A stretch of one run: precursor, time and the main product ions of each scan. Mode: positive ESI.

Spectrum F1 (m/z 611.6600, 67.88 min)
M/Z: 191.1730 221.1129 222.1310 281.1036 282.0718 283.1793 341.3790 355.1310 356.1289 357.1521 371.1849 372.2254 373.2851 547.6531 551.4174 555.5767 578.1794 579.2344 592.7707 593.6730 594.4807 595.3454
rel_int: 4 4 4 5 5 4 4 81 100 47 4 10 6 7 3 4 8 4 5 19 13 3

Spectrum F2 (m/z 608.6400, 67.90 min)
M/Z: 296.3631 300.3487 301.2903 314.3614 352.4203 548.6933 552.4540 589.7059 590.8141 591.8306
rel_int: 17 100 5 6 14 21 9 6 76 16

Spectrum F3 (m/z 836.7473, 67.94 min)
M/Z: 124.9996 146.9813 184.0730 207.9976 653.6038 777.5924 780.6480
rel_int: 3 3 100 8 15 6 10

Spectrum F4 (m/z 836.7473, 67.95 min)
M/Z: 184.0658 357.1842 629.7975 651.6479 653.7829 709.6521 710.7184 734.9543 738.7770 749.6653 760.7205 762.5358 774.1338 776.7820 777.7659 778.9160 779.9724 780.7871 791.0137 802.0867 818.8096 819.8022
rel_int: 15 3 5 80 8 3 5 3 4 19 5 4 3 20 100 10 10 69 3 4 46 20

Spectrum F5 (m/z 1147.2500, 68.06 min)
M/Z: 520.4996 538.8543 540.6193 542.6025 544.4249 552.7335 553.7368 554.8320 586.7485 593.8582 594.8146 595.7756 596.8362 609.9778 623.7900 759.8375 760.8608 822.9062 881.0391 1129.1990 1130.1029 1141.8860
rel_int: 5 3 5 3 6 46 45 3 4 4 88 100 3 5 3 5 4 3 3 24 6 3

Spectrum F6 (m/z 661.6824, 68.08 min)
M/Z: 338.4006 339.4035 353.3765 366.4288 367.4446 409.4653 535.7097 549.5679 577.7762 585.7546 587.7095 601.6080 603.7438 605.6639 611.7729 615.7178 619.8184 625.8298 629.8287 642.8417 643.8004 644.7779
rel_int: 5 3 3 3 4 2 3 3 3 3 2 7 9 6 3 3 4 17 6 10 100 8

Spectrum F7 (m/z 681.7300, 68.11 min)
M/Z: 357.4162 550.7100 621.6595 625.0114 625.7060 628.8223 645.8732 646.8004 662.9245 663.8259 664.7945
rel_int: 13 100 7 9 18 7 11 23 49 96 64

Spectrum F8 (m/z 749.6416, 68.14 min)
M/Z: 287.2350 395.3311 423.2847 479.4069 497.3950 521.4904 529.5480 567.5730 623.6113 647.6410 663.7151 665.6798 693.6732 731.7310
rel_int: 5 2 2 4 2 2 32 3 6 87 3 30 100 27

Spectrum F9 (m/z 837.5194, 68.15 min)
M/Z: 184.0941 340.0820 341.0746 464.5524 552.9611 629.6401 653.6366 654.8528 655.8572 761.7057 773.7461 778.7521 779.7438 780.6156 781.8798 782.8307 791.6958 820.0015 821.0170 821.6721
rel_int: 3 14 4 100 2 2 12 4 3 19 2 90 69 6 5 3 37 12 25 20

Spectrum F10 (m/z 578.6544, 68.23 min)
M/Z: 294.3155 324.3622 560.6125
rel_int: 60 68 100

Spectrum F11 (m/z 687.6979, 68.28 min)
M/Z: 351.4077 379.4199 421.4962 431.2950 449.5375 463.5644 491.5566 533.6230 547.6803 554.7526 555.7595 556.7518 561.6642 575.7604 589.7401 603.6815 617.7350 627.7693 631.7648 651.8166 669.0710 669.8583
rel_int: 7 6 8 6 7 10 11 8 10 20 39 17 11 7 7 11 7 6 7 12 12 100

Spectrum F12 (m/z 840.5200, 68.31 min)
M/Z: 340.0585 341.0864 342.0364 343.0747 448.5497 464.5545 465.5428 466.5478 630.7590 655.6869 763.6433 779.9465 780.8225 781.7300 782.8398 783.9202 792.8262 793.7045 808.9243 821.8896 822.9280 823.6427
rel_int: 7 4 12 4 20 100 37 40 4 18 14 5 31 20 5 4 6 28 4 23 40 41

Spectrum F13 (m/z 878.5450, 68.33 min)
M/Z: 184.0788 283.3465 523.6238 593.6599 594.5798 595.6276 596.6924 597.6111 598.7202 599.7552 600.7389 604.7552 737.7468 752.8434 794.8234 818.1342 818.9431 819.8553 820.8756 860.1066 860.9177 861.9192
rel_int: 29 10 8 20 9 16 13 26 26 10 8 8 12 11 9 8 8 14 9 40 100 18

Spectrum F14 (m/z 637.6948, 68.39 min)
M/Z: 259.2599 324.3619 353.4157 367.3685 511.5247 525.3240 549.6394 562.6366 567.8453 572.6978 573.8444 577.8363 579.4379 581.4476 582.4502 590.8488 591.7938 602.6932 609.8022 618.9326 619.7913 620.7631
rel_int: 21 5 4 13 12 4 6 5 4 6 5 5 5 25 4 9 91 10 11 14 100 77

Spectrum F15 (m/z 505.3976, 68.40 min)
M/Z: 109.1179 123.1375 151.1913 165.1955 193.1787 253.2444 267.2696 283.1474 333.3959 337.3313 374.3176 379.4500 429.4822 445.4151 447.4450 449.5032 459.4280 461.4810 477.7455 487.5685 488.5262 496.9077
rel_int: 4 3 5 3 3 5 9 5 3 3 3 4 2 5 3 3 3 3 3 100 7 5

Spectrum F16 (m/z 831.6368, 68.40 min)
M/Z: 184.0731 327.0777 453.2185 579.3586 705.4992 831.6395
rel_int: 11 8 34 83 100 5

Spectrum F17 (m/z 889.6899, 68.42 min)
M/Z: 340.3804 534.7668 577.7629 605.5732 757.8177 763.7729 801.4680 804.4691 815.8827 828.9569 829.9260 831.0632 831.9435 833.9684 843.9153 853.9999 854.9779 855.9106 862.0841 871.0228 871.9913 873.0178
rel_int: 6 6 6 7 6 13 9 6 11 20 29 12 14 17 11 17 10 6 7 56 100 19

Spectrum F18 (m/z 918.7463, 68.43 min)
M/Z: 313.2225 571.5624 573.5934 575.6907 597.5851 599.6135 601.6017 619.6938 621.5896 623.6550 645.6829 647.6001 649.6006 651.7201 673.7189 817.9037 858.9884 859.8116 883.9429 900.0468 901.1582 901.9122
rel_int: 6 6 100 7 21 28 4 8 5 7 9 14 4 8 5 4 4 8 7 7 23 72

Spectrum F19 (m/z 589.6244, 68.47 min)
M/Z: 151.1348 165.0976 179.1904 193.2073 207.2632 281.3348 295.3596 319.3828 348.3954 477.6562 487.6613 491.6757 505.7057 515.5953 529.5343 533.6913 545.6561 547.7292 553.7224 570.7850 571.7040 572.7972
rel_int: 8 5 4 7 6 4 4 3 6 10 5 7 12 4 4 6 3 2 4 3 100 13

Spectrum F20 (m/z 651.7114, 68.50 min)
M/Z: 323.3544 329.2981 340.3680 352.4317 368.4294 381.1671 384.4213 399.3707 507.2072 525.3585 581.5980 591.6819 593.5986 594.7410 595.7291 615.9520 616.8586 619.7421 623.8808 632.9481 633.8164 634.7623
rel_int: 7 4 44 7 9 4 4 5 6 11 5 11 12 4 12 5 7 7 6 20 100 42

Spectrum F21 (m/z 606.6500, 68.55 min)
M/Z: 284.3067 294.3381 300.3554 312.3897 340.3914 341.0146 350.3878 587.7761 588.7345 589.7037
rel_int: 83 2 18 5 100 4 2 3 13 5

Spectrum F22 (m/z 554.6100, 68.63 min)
M/Z: 296.3311 297.3346 298.3378 300.3260 301.3292 535.6007 536.6039 554.6139
rel_int: 22 29 5 3 3 13 6 100

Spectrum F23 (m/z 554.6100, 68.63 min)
M/Z: 296.5035 297.5006 535.8926
rel_int: 22 28 100

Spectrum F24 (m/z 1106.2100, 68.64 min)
M/Z: 296.3304 297.3336 552.6071 553.6103 554.6137
rel_int: 4 3 53 100 52

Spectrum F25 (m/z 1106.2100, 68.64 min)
M/Z: 552.8245 553.7720 554.7089 555.3986
rel_int: 49 100 48 3

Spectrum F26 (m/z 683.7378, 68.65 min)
M/Z: 132.1383 133.1416 296.3311 297.3345 535.6003 552.6077 553.6108
rel_int: 20 4 8 7 4 20 100

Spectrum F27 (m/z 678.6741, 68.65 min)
M/Z: 95.0856 97.1012 323.3310 336.3620 340.3573 350.3772 352.3930 354.3728 356.3888 358.3683 365.3413 366.3728 368.3885 660.7019 678.6684
rel_int: 1 2 1 2 45 1 1 14 1 2 22 1 4 16 100

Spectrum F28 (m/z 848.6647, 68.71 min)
M/Z: 184.0731 185.0769 721.5226 722.5206
rel_int: 100 5 3 4

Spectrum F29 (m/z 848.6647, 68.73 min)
M/Z: 184.1512 564.6337 574.6273 591.7411 592.6584 597.4670 620.6647 663.8950 707.7880 708.7057 721.4364 722.7155 774.7942 788.8362 789.6921 790.8512 792.8710 813.2123 813.9117 830.1041 831.0138 831.9744
rel_int: 35 18 9 16 35 8 9 14 20 18 44 77 9 24 13 23 21 9 24 17 100 51

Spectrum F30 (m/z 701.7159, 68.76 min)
M/Z: 295.2721 309.2735 323.3379 351.3470 365.3887 379.4270 393.4364 407.4281 421.4822 435.4831 449.5179 477.5811 505.5851 519.5585 617.8131 641.7046 643.7859 645.8473 655.8511 665.8737 682.8857 683.8184
rel_int: 6 8 8 9 9 7 8 8 6 8 7 7 6 7 6 7 7 7 7 10 10 100

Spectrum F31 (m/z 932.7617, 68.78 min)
M/Z: 585.6654 587.6274 611.6063 613.7260 631.6956 633.7217 639.7260 647.7019 673.6921 782.7830 873.0945 873.9879 875.0735 875.9414 876.9003 896.2804 897.2439 898.1133 901.0409 914.1776 915.1946 915.9707
rel_int: 6 100 21 15 12 9 19 7 7 12 12 9 15 12 39 8 8 20 6 32 50 80

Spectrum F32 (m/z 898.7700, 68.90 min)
M/Z: 467.4511 551.6127 598.6799 599.6786 600.6524 601.6219 602.5990 603.6669 863.9170 881.2159 881.9025 882.7046
rel_int: 2 5 3 12 31 33 3 2 5 24 100 4

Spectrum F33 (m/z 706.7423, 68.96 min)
M/Z: 95.0857 97.1011 109.1012 111.1169 123.1168 130.0860 184.0730 327.0775 328.0811 366.3716 394.4055 436.4147 453.2183 454.2214 579.3583 580.3624 622.6811 632.7119 688.7313 706.7435
rel_int: 2 2 2 2 2 3 43 16 10 2 2 2 29 37 18 67 1 1 5 100

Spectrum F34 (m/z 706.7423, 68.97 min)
M/Z: 184.0448 436.5264 453.3318 454.3095 579.4778 580.4778 581.4534 622.9108 632.8751 653.8077 660.7214 671.7952 672.7931 674.8479 687.8347 688.9023 689.8433
rel_int: 6 2 8 7 63 100 7 3 4 9 2 69 3 2 5 21 23

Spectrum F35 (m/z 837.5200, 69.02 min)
M/Z: 184.0554 339.9997 463.5202 555.6199 569.6415 583.6748 652.6827 654.7824 777.7415 778.7635 779.7433 780.8004 781.7863 819.0781 820.0302 820.7875
rel_int: 2 5 40 3 3 4 6 4 9 100 5 19 20 9 16 8

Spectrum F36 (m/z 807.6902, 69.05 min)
M/Z: 508.6593 521.6971 522.6028 533.6261 534.5713 535.5995 536.5908 538.6610 547.6678 548.6639 549.6186 550.6132 561.6807 562.6013 563.6935 564.5851 681.7032 748.6801 749.8257 751.8733 789.8373 790.9218
rel_int: 11 9 20 8 14 50 100 7 7 16 18 41 7 12 7 17 7 6 5 7 27 20

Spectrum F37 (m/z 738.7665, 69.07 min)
M/Z: 378.3428 454.5338 597.5800 606.9281 607.7772 612.6284 613.6882 631.9854 650.7848 653.9104 655.9445 673.8007 678.4860 679.6945 680.7091 682.8505 685.8883 702.9528 703.8402 719.9315 720.8657 721.8768
rel_int: 17 8 9 15 40 17 28 8 13 7 17 20 7 9 24 17 15 11 20 7 100 22

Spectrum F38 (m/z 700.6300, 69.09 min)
M/Z: 537.6818 553.7717 554.7847 555.7569 567.7830 568.7814 569.7663 571.7138 572.7151 588.6990 629.8441 641.7236 642.7700 643.8343 656.8223 664.8694 665.8655 671.8333 672.8294 681.8373 682.8438 683.7271
rel_int: 3 5 13 6 11 30 14 4 7 3 3 5 8 4 3 4 5 3 3 29 52 100

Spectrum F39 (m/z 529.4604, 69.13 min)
M/Z: 149.0556 161.0915 167.0750 203.1375 205.1574 217.2056 219.2116 231.1966 245.1867 251.2542 259.2375 273.2341 301.2656 381.3856 399.4134 417.3752 418.0182 473.5043 487.5553 511.5117
rel_int: 6 3 7 6 3 4 15 3 2 2 16 2 2 2 30 100 4 14 34 3

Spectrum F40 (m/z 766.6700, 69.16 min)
M/Z: 97.1012 107.0491 149.0596 149.0957 161.0594 161.0958 163.1115 179.0699 184.0729 185.0957 203.1062 204.1013 205.1220 217.1583 221.1168 259.1689 473.3976 708.7235 710.5671
rel_int: 2 9 7 5 2 100 7 16 8 7 35 2 3 6 33 5 5 3 3

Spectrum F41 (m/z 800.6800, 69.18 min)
M/Z: 358.3108 359.3137 578.4928 579.4965 580.4993 581.5055 800.6815
rel_int: 1 1 4 19 21 1 100

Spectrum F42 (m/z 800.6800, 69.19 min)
M/Z: 572.6409 578.6890 579.6628 580.6196
rel_int: 2 29 100 73

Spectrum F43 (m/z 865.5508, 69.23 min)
M/Z: 340.0011 473.5677 491.5285 552.7306 806.7517 847.1370 848.3905
rel_int: 11 61 100 3 6 5 21

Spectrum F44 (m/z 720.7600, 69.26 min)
M/Z: 95.0855 97.1012 109.1009 111.1172 123.1162 184.0732 328.0808 453.2164 454.2229 468.2349 579.3554 580.3612 593.3740 594.3781 702.7517
rel_int: 3 4 3 2 3 100 2 5 6 4 3 11 4 22 8

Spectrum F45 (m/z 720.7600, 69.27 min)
M/Z: 184.0858 297.2931 353.4027 381.4348 395.4199 409.4654 493.5952 507.5930 579.6080 580.4852 593.5274 594.5001 595.4641 648.6985 662.8379 664.8444 667.8445 685.7955 688.8461 701.9805 702.9536 703.8285
rel_int: 8 3 4 5 4 5 4 3 12 13 11 30 7 3 6 4 5 34 5 13 52 100

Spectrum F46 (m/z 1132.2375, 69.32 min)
M/Z: 97.0678 120.8698 140.0934 290.9926 296.3303 355.1994 486.8540 552.6058 558.0468 562.6308 580.6381 654.9460 702.4775 774.9021 891.6186 1020.1835
rel_int: 4 5 4 5 23 5 5 94 5 12 100 6 5 5 5 6

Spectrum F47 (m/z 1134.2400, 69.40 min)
M/Z: 268.2991 269.3018 296.3306 297.3342 298.3369 300.3265 324.3622 325.3643 352.3929 534.5961 535.5988 552.6069 553.6101 554.6136 563.6308 564.6352 580.6379 581.6411 582.6444
rel_int: 4 3 24 17 3 3 5 5 3 3 4 46 96 45 6 3 45 100 52

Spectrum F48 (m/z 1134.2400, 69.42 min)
M/Z: 552.7510 553.7245 554.6968 580.8121 581.7593 582.7041 583.3461
rel_int: 45 94 45 49 100 52 3

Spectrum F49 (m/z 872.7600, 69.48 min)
M/Z: 551.6948 552.6777 553.6658 573.6631 575.6451 577.6309 599.6558 601.6395 603.6530 837.8944 855.8231 856.6094
rel_int: 2 4 4 22 60 4 41 20 3 7 100 4

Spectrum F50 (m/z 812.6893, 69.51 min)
M/Z: 184.0733 207.9981 358.3105 372.3259 578.4929 579.4973 592.5089 593.5131 812.6902
rel_int: 4 1 2 1 15 1 30 1 100

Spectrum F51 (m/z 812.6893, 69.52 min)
M/Z: 578.6387 592.6527 593.6018 794.9723
rel_int: 47 100 4 4

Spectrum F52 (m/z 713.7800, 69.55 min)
M/Z: 132.1383 133.1416 580.6391 581.6420 582.6453
rel_int: 18 6 5 40 100

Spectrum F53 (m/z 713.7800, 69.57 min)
M/Z: 580.8096 581.7831 582.7241 583.4755 695.8499
rel_int: 15 88 100 4 5

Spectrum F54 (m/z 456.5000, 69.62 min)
M/Z: 100.9910 106.8856 134.1220 139.0740 143.0236 163.1293 262.9117 268.9716 269.2328 300.3258 301.3290 302.3322 312.3559 318.9990 330.3662 340.3834 410.7325 431.1396 446.9023
rel_int: 3 5 4 4 3 3 4 3 3 26 100 85 7 3 7 12 3 4 3

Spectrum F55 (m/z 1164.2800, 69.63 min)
M/Z: 580.6378 581.6411 582.6443 583.6477 584.6504
rel_int: 16 68 100 68 17

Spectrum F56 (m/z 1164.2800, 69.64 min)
M/Z: 580.8401 581.8018 582.7610 583.7365 584.7485
rel_int: 16 68 100 66 20

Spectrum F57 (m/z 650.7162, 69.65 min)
M/Z: 139.0419 153.1237 295.3023 310.3473 323.3821 326.3488 328.3902 368.4227 370.3857 398.4361 632.6765 633.7356 634.3447
rel_int: 2 3 21 23 22 2 6 3 4 6 23 100 2

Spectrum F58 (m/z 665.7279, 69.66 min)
M/Z: 156.0554 171.0899 227.0967 245.2093 300.3667 301.2763 552.3876 553.4750 577.8338 591.6934 594.7681 595.7742 605.4723 607.8466 608.5648 609.4919 619.7976 629.7513 630.7161 646.8795 647.7476 648.7552
rel_int: 3 15 14 12 13 9 5 13 3 3 4 5 6 6 20 100 8 4 21 12 48 33

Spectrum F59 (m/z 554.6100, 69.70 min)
M/Z: 535.8755 536.8530
rel_int: 100 4

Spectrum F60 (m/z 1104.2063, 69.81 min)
M/Z: 268.2992 296.3303 524.5751 552.6065 580.6382
rel_int: 3 7 93 76 100

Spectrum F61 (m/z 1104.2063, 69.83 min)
M/Z: 524.6919 552.7363 580.7585 581.3601
rel_int: 78 71 100 3

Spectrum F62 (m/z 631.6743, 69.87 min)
M/Z: 151.1711 165.2126 193.1722 267.3328 309.3376 323.3732 351.4218 379.4658 390.4525 393.4736 435.5049 463.5610 491.7116 505.6852 519.5851 533.6531 547.6993 561.6981 575.8278 595.6240 613.7297 614.6697
rel_int: 5 4 6 3 6 3 6 9 6 8 9 8 8 12 10 9 10 8 6 4 100 8

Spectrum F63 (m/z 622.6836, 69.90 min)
M/Z: 267.3275 296.3598 301.1997 323.3944 352.4284 353.3928 355.4279 426.4943 534.6680 562.7811 577.8112 578.8472 586.7747 587.7645 590.8512 592.8386 604.7538 605.7413
rel_int: 52 8 8 67 8 5 9 14 9 9 5 8 5 5 13 16 100 42

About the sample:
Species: Homo sapiens
Instrument: LTQ Orbitrap Velos
Material: primary lung fibroblasts
Method: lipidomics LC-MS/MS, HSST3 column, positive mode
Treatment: mock infection (control)
Time: 36 h
Title: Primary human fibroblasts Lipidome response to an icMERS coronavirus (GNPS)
